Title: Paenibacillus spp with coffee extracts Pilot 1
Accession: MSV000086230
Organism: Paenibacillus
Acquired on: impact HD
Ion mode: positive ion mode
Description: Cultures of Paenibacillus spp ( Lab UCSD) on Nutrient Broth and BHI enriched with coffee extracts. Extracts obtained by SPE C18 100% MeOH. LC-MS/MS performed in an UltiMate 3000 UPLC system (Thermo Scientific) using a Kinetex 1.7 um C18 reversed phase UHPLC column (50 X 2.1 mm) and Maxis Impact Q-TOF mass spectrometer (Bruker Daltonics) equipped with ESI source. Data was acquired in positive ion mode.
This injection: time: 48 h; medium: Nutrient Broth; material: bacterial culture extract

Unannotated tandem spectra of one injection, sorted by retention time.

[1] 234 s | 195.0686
70.0316 <2>
83.0289 <8>
98.0307 <3>
109.0120 <6>
110.0436 <28>
123.0168 <15>
138.0416 <100>
139.0448 <4>
154.0504 <4>
195.0683 <26>

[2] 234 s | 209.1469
69.0108 <2>
82.0210 <12>
125.0814 <100>
126.0841 <7>
149.0841 <3>
167.0962 <12>
191.1348 <2>
209.1467 <20>

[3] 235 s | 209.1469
69.0109 <2>
81.0129 <3>
82.0209 <16>
83.0275 <2>
125.0815 <100>
126.0847 <6>
149.0837 <3>
167.0964 <12>
179.0971 <2>
191.1349 <2>
209.1470 <15>

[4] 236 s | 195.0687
83.0292 <7>
98.0306 <2>
109.0115 <4>
110.0434 <24>
123.0166 <13>
138.0416 <100>
139.0443 <5>
154.0504 <3>
195.0684 <29>

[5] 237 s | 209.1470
69.0113 <3>
81.0128 <3>
82.0210 <18>
125.0815 <100>
126.0845 <7>
149.0839 <3>
154.0508 <2>
167.0964 <11>
209.1469 <14>

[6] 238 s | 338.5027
70.0320 <21>
84.0491 <26>
110.0432 <100>
120.0551 <30>
129.0770 <30>
130.0609 <21>
139.0985 <7>
144.0577 <36>
147.0889 <27>
155.0689 <10>
156.0539 <8>
217.1180 <12>
226.1109 <13>
226.1382 <10>
231.1086 <9>
235.1112 <8>
240.1129 <8>
244.1496 <47>
248.1370 <15>
266.1486 <12>
274.1392 <8>
313.1765 <10>

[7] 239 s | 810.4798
70.0317 <11>
86.0653 <7>
183.1292 <46>
184.1328 <5>
211.1265 <12>
212.1290 <2>
229.1384 <100>
230.1414 <13>
342.2285 <2>
344.1872 <3>
372.1838 <15>
373.1885 <3>
439.2862 <15>
440.2881 <3>
441.2438 <6>
469.2397 <30>
470.2425 <8>
554.3308 <7>
582.3270 <7>
583.3302 <3>

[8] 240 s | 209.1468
70.0314 <13>
82.0204 <13>
86.0655 <6>
95.0317 <5>
98.0310 <14>
110.0417 <5>
114.0632 <9>
123.0276 <4>
124.0367 <8>
125.0812 <100>
126.0854 <5>
137.0449 <5>
138.1036 <12>
153.0432 <7>
154.0512 <16>
155.1323 <4>
166.0884 <3>
167.0957 <23>
183.1277 <8>
190.9801 <4>
192.0826 <3>
209.1461 <15>

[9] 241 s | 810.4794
70.0322 <11>
86.0646 <6>
120.0531 <3>
129.0763 <3>
183.1289 <42>
184.1313 <4>
211.1269 <10>
229.1385 <100>
230.1414 <10>
296.2216 <3>
342.2286 <3>
344.1843 <3>
372.1836 <14>
373.1887 <3>
439.2866 <12>
440.2929 <4>
441.2425 <5>
469.2397 <31>
470.2401 <8>
554.3300 <5>
582.3222 <5>
583.3282 <2>

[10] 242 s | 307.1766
70.0312 <12>
84.0143 <2>
84.0497 <8>
86.0658 <6>
98.9466 <5>
110.0434 <23>
111.0467 <2>
112.0583 <4>
115.0583 <3>
120.0541 <6>
129.0766 <8>
130.0612 <3>
134.0761 <3>
136.0514 <3>
137.0464 <3>
162.0788 <3>
171.0439 <2>
193.1155 <3>
195.0139 <2>
231.1072 <4>
279.0665 <2>
307.1760 <100>

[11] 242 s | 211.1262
70.0315 <28>
82.0210 <11>
83.0289 <11>
86.0660 <8>
93.0150 <9>
98.0306 <16>
110.0435 <55>
114.0631 <6>
125.0812 <67>
138.1032 <15>
154.0515 <28>
156.0538 <7>
162.0786 <6>
167.0399 <16>
169.0544 <100>
170.0551 <11>
183.1284 <7>
185.0508 <12>
192.0490 <7>
193.0564 <88>
194.0612 <8>
211.1254 <17>

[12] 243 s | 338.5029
70.0318 <22>
84.0495 <26>
110.0435 <100>
111.0457 <11>
120.0545 <22>
129.0764 <29>
130.0608 <15>
139.0996 <9>
144.0582 <7>
147.0897 <19>
217.1167 <11>
226.1078 <8>
226.1384 <8>
231.1087 <9>
240.1175 <9>
244.1501 <44>
248.1355 <11>
249.1188 <8>
266.1493 <14>
305.1709 <9>
313.1740 <8>
323.1784 <22>

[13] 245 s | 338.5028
70.0318 <37>
84.0496 <22>
86.0661 <7>
102.0250 <8>
110.0433 <100>
120.0541 <25>
129.0770 <24>
130.0401 <8>
130.0600 <14>
147.0896 <25>
155.0692 <8>
182.0891 <7>
217.1149 <12>
226.1107 <8>
226.1366 <9>
231.1070 <11>
240.1193 <8>
244.1506 <41>
266.1484 <12>
292.9740 <8>
323.1759 <14>
336.2358 <9>

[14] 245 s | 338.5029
70.0313 <16>
84.0499 <22>
110.0436 <100>
111.0461 <10>
120.0544 <19>
129.0766 <19>
130.0402 <17>
130.0603 <10>
147.0888 <21>
181.0547 <13>
199.0688 <39>
209.0528 <12>
217.1155 <15>
226.1112 <9>
227.0641 <18>
240.1120 <8>
244.1503 <34>
248.1373 <9>
249.1191 <7>
266.1479 <7>
321.1644 <7>
323.1784 <10>

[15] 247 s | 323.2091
70.0317 <12>
84.0131 <7>
84.0491 <19>
86.0658 <16>
91.0234 <8>
95.0316 <6>
110.0431 <72>
112.0588 <8>
120.0537 <18>
129.0771 <12>
130.0389 <14>
141.0786 <7>
155.0689 <6>
176.0982 <8>
183.1276 <7>
185.0502 <15>
194.0637 <7>
211.1000 <5>
231.1075 <38>
237.0902 <7>
249.1185 <7>
323.2084 <100>

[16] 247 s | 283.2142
70.0317 <18>
81.0383 <11>
93.0395 <19>
95.0549 <21>
107.0566 <10>
109.0726 <11>
110.0440 <100>
111.0479 <8>
112.0590 <11>
113.0331 <8>
121.0745 <14>
130.0403 <14>
133.0769 <12>
135.0915 <9>
147.0936 <10>
152.0471 <9>
156.0543 <25>
185.0822 <8>
211.1012 <22>
212.1007 <8>
228.1281 <8>
235.1038 <9>

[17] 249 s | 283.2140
70.0323 <14>
79.0211 <8>
81.0377 <10>
84.0513 <9>
93.0137 <8>
95.0561 <12>
98.9472 <7>
107.0569 <8>
109.0746 <7>
110.0435 <100>
112.0584 <7>
113.0322 <7>
121.0739 <7>
130.0402 <16>
135.0926 <9>
152.0476 <9>
156.0540 <22>
162.0798 <11>
169.0757 <8>
185.0825 <7>
211.1013 <27>
237.0868 <7>

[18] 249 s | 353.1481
70.0317 <17>
81.0381 <10>
84.0145 <8>
84.0489 <14>
86.0645 <7>
98.9465 <9>
105.0405 <6>
110.0430 <43>
120.0545 <23>
123.0933 <9>
129.0771 <17>
130.0414 <11>
132.0559 <7>
133.0770 <6>
136.0522 <6>
156.0536 <9>
158.0719 <7>
199.1285 <7>
231.1078 <10>
278.1986 <13>
351.2006 <8>
353.1471 <100>

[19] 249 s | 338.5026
70.0321 <18>
84.0493 <27>
110.0436 <100>
120.0547 <23>
129.0764 <27>
130.0597 <12>
144.0569 <27>
147.0888 <20>
181.0573 <8>
199.0677 <35>
209.0530 <10>
217.1153 <10>
226.1114 <8>
227.0645 <17>
231.1080 <13>
240.1131 <8>
244.1497 <43>
245.1533 <9>
248.1358 <8>
266.1470 <10>
292.9737 <11>
321.1631 <10>

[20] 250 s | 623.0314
269.9241 <5>
287.9356 <6>
289.9309 <8>
290.9150 <5>
309.9405 <5>
329.9483 <4>
331.9439 <14>
333.9401 <5>
351.9502 <10>
353.9467 <5>
373.9553 <5>
393.9640 <23>
413.9699 <15>
415.9654 <14>
455.9824 <21>
457.9782 <6>
475.9893 <21>
477.9859 <38>
540.0036 <100>
541.0059 <10>
558.0148 <34>
623.0314 <85>

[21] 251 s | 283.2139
70.0314 <29>
84.0490 <10>
93.0150 <6>
93.0387 <6>
95.0307 <9>
95.0558 <7>
109.0733 <7>
110.0431 <100>
111.0458 <12>
112.0587 <6>
115.0581 <7>
130.0392 <14>
139.0617 <5>
152.0505 <8>
156.0533 <23>
162.0824 <6>
169.0792 <11>
185.0838 <8>
211.1005 <27>
212.1063 <6>
231.1077 <10>
235.1030 <15>

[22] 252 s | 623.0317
125.9665 <4>
269.9230 <4>
287.9340 <4>
289.9317 <8>
291.9256 <6>
329.9478 <4>
331.9434 <13>
351.9513 <10>
353.9482 <5>
373.9562 <4>
393.9643 <24>
395.9580 <4>
413.9709 <16>
415.9664 <15>
455.9828 <20>
457.9786 <7>
475.9901 <24>
477.9849 <39>
540.0037 <100>
541.0049 <10>
558.0146 <33>
623.0316 <84>

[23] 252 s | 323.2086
70.0310 <20>
84.0496 <47>
86.0648 <14>
93.0147 <9>
98.9476 <15>
110.0432 <100>
111.0474 <11>
120.0548 <31>
122.0431 <12>
129.0787 <13>
136.0531 <12>
156.0561 <16>
162.0815 <9>
170.0361 <10>
175.0990 <9>
183.1269 <9>
231.1075 <37>
232.1065 <9>
235.1048 <11>
248.1037 <9>
321.1918 <34>
323.2085 <32>

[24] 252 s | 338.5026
70.0319 <30>
84.0138 <8>
84.0497 <18>
110.0436 <100>
110.0703 <7>
111.0462 <8>
120.0539 <23>
129.0768 <40>
130.0612 <15>
136.0506 <9>
144.0584 <19>
147.0894 <23>
155.0686 <9>
156.0536 <10>
217.1128 <10>
225.1248 <20>
226.1382 <13>
231.1083 <9>
240.1140 <7>
244.1505 <35>
266.1488 <9>
292.9728 <10>

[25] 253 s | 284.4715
70.0312 <17>
81.0382 <8>
93.0399 <7>
95.0553 <7>
107.0587 <9>
110.0436 <100>
111.0482 <11>
112.0605 <10>
120.0565 <8>
130.0410 <10>
135.0912 <8>
152.0480 <9>
156.0536 <43>
162.0804 <13>
169.0763 <10>
207.1043 <12>
211.1016 <51>
217.0900 <12>
228.1267 <13>
231.1089 <7>
235.1045 <23>
253.1149 <8>

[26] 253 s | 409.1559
70.0316 <11>
84.0498 <8>
86.0656 <5>
110.0435 <17>
112.0588 <3>
115.0583 <4>
116.0446 <2>
120.0545 <9>
129.0767 <12>
136.0495 <5>
138.1028 <2>
142.0624 <56>
156.0556 <3>
195.0667 <2>
218.1361 <9>
231.1083 <3>
235.1049 <3>
241.1398 <15>
254.1965 <67>
289.0892 <3>
407.2314 <2>
409.1552 <100>

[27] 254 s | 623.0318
125.9657 <4>
269.9233 <5>
289.9311 <8>
290.9140 <4>
321.1929 <5>
331.9449 <12>
333.9396 <5>
351.9519 <9>
353.9472 <5>
373.9554 <4>
393.9634 <21>
395.9598 <5>
413.9710 <15>
415.9648 <11>
455.9828 <19>
457.9785 <7>
475.9899 <23>
477.9858 <39>
540.0031 <100>
541.0070 <8>
558.0141 <29>
623.0312 <85>

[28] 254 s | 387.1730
70.0311 <9>
79.0234 <4>
84.0488 <7>
93.0399 <7>
103.0261 <6>
105.0416 <100>
106.0436 <10>
110.0432 <23>
112.0589 <4>
120.0540 <9>
121.0393 <13>
129.0765 <6>
136.0519 <6>
138.0412 <4>
156.0519 <5>
157.0763 <4>
195.0690 <16>
231.1109 <5>
232.1539 <15>
327.1753 <10>
345.1865 <24>
363.2013 <7>

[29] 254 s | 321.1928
70.0317 <19>
84.0136 <7>
84.0493 <32>
86.0665 <12>
93.0170 <7>
110.0439 <78>
111.0477 <11>
112.0584 <11>
116.0413 <5>
120.0542 <17>
129.0764 <21>
138.0427 <5>
152.1201 <6>
156.0532 <8>
159.0689 <7>
162.0814 <5>
166.0427 <6>
176.0971 <5>
183.1293 <8>
231.1073 <34>
232.1112 <6>
321.1928 <100>

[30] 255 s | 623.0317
125.9652 <5>
269.9246 <5>
287.9352 <6>
289.9312 <9>
290.9147 <5>
329.9486 <5>
331.9438 <13>
333.9391 <5>
351.9506 <11>
353.9460 <5>
373.9572 <5>
393.9634 <26>
413.9706 <16>
415.9650 <15>
455.9825 <22>
457.9798 <7>
475.9894 <24>
477.9858 <41>
540.0040 <100>
541.0057 <11>
558.0144 <32>
623.0312 <77>

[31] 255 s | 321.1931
70.0317 <24>
84.0122 <14>
84.0499 <25>
86.0645 <12>
93.0135 <10>
95.0305 <12>
98.9454 <13>
103.0255 <9>
110.0437 <100>
111.0471 <12>
120.0551 <20>
136.0526 <9>
155.0659 <9>
157.0848 <9>
159.0662 <12>
170.0363 <11>
175.1007 <11>
176.0962 <13>
183.1278 <13>
231.1082 <40>
249.1176 <10>
321.1921 <93>

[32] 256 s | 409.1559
70.0319 <9>
82.0340 <3>
84.0142 <2>
84.0497 <4>
86.0659 <2>
100.0458 <3>
110.0439 <7>
116.0420 <3>
120.0535 <6>
129.0766 <6>
136.0517 <3>
142.0625 <74>
226.1400 <2>
231.1082 <3>
241.1383 <21>
254.1968 <100>
301.1658 <3>
409.1558 <22>

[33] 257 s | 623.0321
125.9663 <5>
269.9240 <5>
287.9359 <5>
289.9310 <9>
290.9147 <5>
291.9284 <5>
329.9480 <5>
331.9446 <14>
351.9508 <11>
353.9478 <5>
373.9567 <5>
393.9639 <25>
413.9708 <17>
415.9655 <15>
455.9831 <22>
457.9786 <7>
475.9893 <25>
477.9850 <40>
540.0042 <100>
541.0076 <10>
558.0148 <33>
623.0317 <80>

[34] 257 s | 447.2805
70.0316 <3>
82.0338 <3>
110.0442 <4>
120.0540 <2>
132.0561 <2>
142.0622 <81>
143.0654 <6>
254.1966 <100>
255.2001 <24>
256.2043 <3>
275.1262 <18>
276.1292 <5>
335.1504 <3>
447.2795 <7>

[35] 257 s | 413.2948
70.0328 <5>
82.0338 <3>
84.0502 <6>
110.0437 <8>
120.0547 <4>
129.0760 <3>
142.0622 <83>
143.0657 <11>
144.0774 <14>
241.1391 <24>
242.1423 <4>
254.1966 <100>
255.1999 <22>
256.2096 <7>
266.1391 <3>
301.1613 <4>
319.1835 <9>
337.1947 <10>
355.2065 <13>
356.2120 <3>
373.2171 <6>
413.2947 <8>

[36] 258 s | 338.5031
70.0319 <18>
84.0491 <15>
93.0153 <8>
98.9460 <7>
110.0431 <100>
111.0450 <10>
120.0548 <27>
129.0769 <27>
130.0633 <17>
147.0885 <28>
155.0664 <10>
156.0524 <7>
217.1164 <15>
226.1097 <8>
226.1357 <8>
231.1065 <12>
240.1107 <10>
244.1499 <36>
266.1454 <9>
274.9606 <7>
292.9735 <12>
336.2123 <9>

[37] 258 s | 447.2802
70.0323 <3>
82.0338 <2>
84.0500 <3>
110.0439 <3>
129.0771 <3>
132.0565 <2>
142.0624 <76>
143.0648 <10>
144.0778 <9>
254.1969 <100>
255.2002 <20>
256.2105 <5>
275.1260 <15>
276.1298 <3>
335.1494 <2>
337.1928 <3>
355.2072 <3>
447.2809 <5>

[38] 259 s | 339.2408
70.0312 <25>
83.0295 <8>
84.0129 <8>
84.0502 <30>
110.0435 <100>
111.0485 <8>
120.0559 <14>
129.0760 <37>
130.0609 <14>
147.0879 <16>
149.0800 <6>
155.0671 <10>
176.0975 <9>
180.0851 <6>
217.1143 <10>
231.1051 <15>
244.1499 <15>
266.1468 <7>
283.1460 <7>
296.1496 <6>
301.1589 <7>
339.2380 <21>

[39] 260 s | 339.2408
70.0329 <27>
84.0131 <8>
84.0495 <30>
86.0665 <9>
93.0154 <8>
98.9458 <9>
110.0436 <100>
111.0462 <7>
120.0545 <18>
129.0754 <23>
130.0621 <18>
136.0501 <28>
147.0896 <13>
155.0686 <9>
156.0546 <9>
217.1154 <8>
226.1368 <8>
231.1047 <7>
249.1240 <10>
266.1426 <8>
292.9718 <8>
339.2393 <16>

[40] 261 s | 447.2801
70.0319 <15>
84.0507 <15>
86.0658 <8>
110.0435 <39>
120.0553 <17>
129.0766 <13>
132.0558 <18>
136.0504 <13>
142.0619 <100>
144.0785 <17>
192.0824 <10>
194.1702 <13>
195.0670 <8>
244.1919 <13>
254.1974 <78>
255.2006 <20>
256.2130 <9>
259.1555 <11>
275.1233 <22>
337.1948 <11>
347.2247 <10>
355.2084 <15>

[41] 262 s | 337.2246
70.0314 <28>
84.0500 <27>
98.9456 <14>
102.0247 <8>
110.0434 <100>
119.0220 <14>
120.0540 <25>
123.0175 <14>
129.0774 <27>
130.0612 <18>
136.0509 <70>
137.0534 <7>
147.0884 <13>
148.0627 <6>
155.0691 <7>
165.0327 <26>
183.1289 <6>
195.0935 <7>
217.1178 <8>
244.1515 <17>
292.9714 <8>
337.2249 <28>

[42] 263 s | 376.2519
125.0451 <5>
126.0291 <5>
191.0983 <2>
208.1265 <7>
209.1110 <26>
210.1135 <4>
218.1118 <12>
219.0975 <4>
260.1376 <1>
274.1780 <2>
275.1624 <16>
276.1657 <3>
292.1898 <35>
293.1758 <20>
294.1780 <4>
302.1749 <41>
303.1781 <8>
304.1805 <1>
343.2149 <1>
358.2399 <4>
359.2430 <1>
376.2514 <100>

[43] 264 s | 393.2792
209.1105 <8>
218.1121 <3>
232.1530 <2>
275.1622 <5>
292.1900 <14>
293.1751 <9>
302.1748 <20>
303.1790 <4>
358.2407 <2>
376.2519 <100>
377.2539 <33>
378.2586 <4>

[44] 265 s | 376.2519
125.0456 <4>
126.0290 <5>
191.0987 <2>
208.1267 <9>
209.1109 <27>
210.1128 <4>
218.1117 <12>
219.0967 <4>
260.1376 <1>
274.1778 <2>
275.1625 <17>
276.1666 <4>
292.1898 <36>
293.1755 <21>
294.1778 <4>
302.1748 <42>
303.1779 <9>
343.2158 <1>
358.2396 <3>
359.2419 <1>
376.2512 <100>

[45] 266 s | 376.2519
110.0427 <3>
125.0456 <6>
126.0291 <5>
191.0982 <3>
208.1266 <7>
209.1105 <32>
210.0958 <3>
210.1119 <4>
218.1119 <13>
219.0960 <5>
274.1788 <3>
275.1620 <17>
276.1653 <5>
292.1901 <40>
293.1753 <21>
294.1772 <4>
302.1744 <43>
303.1770 <9>
343.2170 <2>
358.2407 <3>
359.2421 <1>
376.2515 <100>

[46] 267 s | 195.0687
83.0293 <6>
98.0306 <2>
109.0111 <5>
110.0436 <24>
123.0166 <14>
138.0417 <100>
139.0453 <3>
154.0504 <4>
195.0687 <27>

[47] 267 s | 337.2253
70.0314 <30>
84.0498 <34>
93.0138 <10>
98.9459 <10>
102.0257 <9>
110.0433 <100>
111.0471 <7>
112.0595 <8>
120.0545 <31>
121.0580 <6>
129.0764 <28>
130.0609 <15>
147.0884 <8>
156.0572 <6>
221.1226 <6>
244.1499 <16>
245.1073 <6>
266.1463 <7>
292.9739 <6>
313.1757 <6>
335.2069 <35>
337.2245 <77>

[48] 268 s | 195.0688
70.0317 <2>
83.0293 <8>
98.0297 <3>
109.0122 <5>
110.0434 <29>
111.0280 <2>
123.0167 <16>
138.0416 <100>
139.0451 <4>
154.0516 <2>
195.0683 <27>

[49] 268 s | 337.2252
70.0318 <28>
84.0495 <28>
95.0306 <6>
98.9475 <7>
105.0420 <6>
110.0437 <100>
120.0531 <24>
129.0754 <21>
130.0603 <14>
134.9708 <7>
136.0501 <6>
147.0895 <10>
176.0947 <6>
176.1229 <18>
181.1116 <6>
209.1120 <6>
217.1088 <7>
244.1494 <17>
251.0985 <7>
292.9719 <11>
335.2086 <86>
337.2231 <35>

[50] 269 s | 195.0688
69.0114 <3>
70.0319 <3>
83.0291 <8>
98.0320 <2>
109.0121 <6>
110.0436 <26>
123.0165 <15>
138.0417 <100>
139.0442 <4>
154.0508 <4>
195.0686 <26>

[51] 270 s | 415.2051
91.0239 <5>
107.0578 <11>
117.0425 <3>
119.0588 <100>
120.0624 <12>
133.0399 <2>
135.0556 <13>
136.0584 <2>

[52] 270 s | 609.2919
107.0573 <4>
119.0591 <56>
120.0624 <6>
129.0296 <4>
135.0557 <26>
136.0592 <3>
138.0419 <6>
195.0689 <100>
196.0718 <10>
437.1871 <3>

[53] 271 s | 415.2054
91.0241 <6>
107.0572 <11>
117.0431 <3>
119.0590 <100>
120.0623 <12>
133.0402 <2>
135.0558 <13>

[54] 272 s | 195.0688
83.0288 <6>
109.0124 <4>
110.0434 <26>
123.0165 <16>
138.0418 <100>
139.0440 <4>
154.0510 <3>
195.0686 <24>

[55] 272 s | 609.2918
107.0572 <4>
119.0588 <58>
120.0620 <7>
129.0288 <3>
135.0556 <25>
136.0571 <3>
138.0415 <6>
195.0686 <100>
196.0710 <11>
281.1247 <3>
437.1881 <2>

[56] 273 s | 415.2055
91.0241 <5>
107.0576 <10>
117.0433 <3>
119.0588 <100>
120.0619 <11>
133.0397 <2>
135.0556 <12>
136.0586 <2>
155.0583 <2>

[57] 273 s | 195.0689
83.0287 <6>
109.0117 <5>
110.0435 <24>
123.0166 <14>
138.0418 <100>
139.0436 <4>
154.0511 <4>
195.0683 <27>

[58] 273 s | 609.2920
91.0235 <2>
107.0568 <5>
119.0589 <55>
120.0619 <7>
129.0287 <3>
135.0556 <25>
136.0573 <3>
138.0426 <7>
147.0418 <2>
195.0686 <100>
196.0714 <10>
369.1854 <3>
437.1903 <3>

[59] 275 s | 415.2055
84.0500 <3>
86.0649 <4>
91.0241 <5>
104.9622 <3>
107.0573 <14>
108.0611 <3>
110.0439 <14>
117.0407 <3>
119.0590 <100>
120.0612 <19>
129.0757 <7>
135.0553 <17>
136.0564 <6>
155.0592 <19>
156.0566 <5>
297.1613 <7>
315.1724 <7>
373.2178 <4>
391.1403 <4>
409.1541 <4>
412.2515 <4>
413.2516 <4>

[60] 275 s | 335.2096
70.0309 <26>
84.0499 <17>
98.9460 <17>
110.0434 <100>
111.0497 <9>
120.0537 <24>
129.0767 <26>
130.0412 <7>
130.0598 <14>
130.0813 <5>
136.0515 <9>
147.0910 <8>
155.0640 <7>
159.0701 <6>
172.0758 <6>
226.1426 <7>
231.1079 <7>
244.1505 <12>
256.9463 <10>
297.1646 <13>
315.1754 <11>
335.2079 <49>

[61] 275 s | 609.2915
70.0315 <5>
86.0645 <14>
110.0426 <6>
119.0587 <71>
120.0584 <13>
129.0776 <17>
135.0553 <30>
136.0517 <15>
138.0416 <11>
156.0566 <7>
173.0707 <6>
183.1303 <6>
195.0681 <100>
196.0719 <16>
351.1733 <11>
353.1930 <5>
369.1872 <14>
370.1897 <8>
373.2206 <11>
391.2244 <5>
437.1772 <7>
438.1930 <5>

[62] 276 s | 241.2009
69.0366 <7>
70.0318 <4>
81.0393 <8>
83.0531 <6>
84.0531 <4>
91.0244 <9>
93.0391 <10>
95.0560 <6>
97.0357 <8>
97.0706 <4>
98.9471 <100>
103.0265 <5>
107.0589 <7>
110.0428 <5>
116.9587 <30>
120.0567 <10>
121.0748 <13>
133.0787 <5>
134.9716 <23>
135.0903 <4>
152.9851 <8>
154.0507 <5>

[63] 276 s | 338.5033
70.0315 <23>
84.0496 <22>
98.9463 <9>
104.9625 <8>
110.0436 <100>
111.0476 <10>
120.0535 <30>
129.0770 <22>
130.0607 <11>
147.0891 <17>
217.1158 <22>
240.1135 <11>
244.1499 <20>
248.1373 <11>
256.9471 <12>
274.9577 <11>
292.9742 <20>
297.1645 <11>
313.1775 <8>
315.1749 <17>
317.1507 <9>
336.2113 <16>
